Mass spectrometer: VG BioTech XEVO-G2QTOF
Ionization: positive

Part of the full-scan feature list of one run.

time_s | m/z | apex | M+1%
45 | 110.009 | 2.9e2 | -
49 | 122.925 | 4.4e2 | -
58 | 84.044 | 8.9e2 | -
319 | 450.231 | 8.1e1 | -
321 | 1103.474 | 8.2e2 | -
321 | 485.254 | 7.6e2 | -
321 | 449.236 | 2.9e2 | -
322 | 583.225 | 4.7e2 | -
322 | 431.216 | 7.7e1 | -
323 | 169.085 | 1.1e3 | -
323 | 585.224 | 8.8e1 | -
328 | 487.259 | 3.7e1 | -
344 | 254.198 | 7.0e1 | -
350 | 1171.472 | 3.0e2 | -
350 | 469.250 | 2.2e2 | -
351 | 169.085 | 8.3e2 | 19
351 | 567.220 | 6.8e2 | 54
352 | 487.272 | 1.3e2 | -
352 | 531.204 | 1.0e2 | -
352 | 1172.459 | 7.1e1 | -
356 | 265.162 | 7.3e1 | -
415 | 173.095 | 8.9e1 | -
415 | 283.167 | 6.6e2 | -
415 | 171.081 | 1.9e2 | -
415 | 153.071 | 4.9e1 | -
685 | 656.282 | 4.5e1 | -
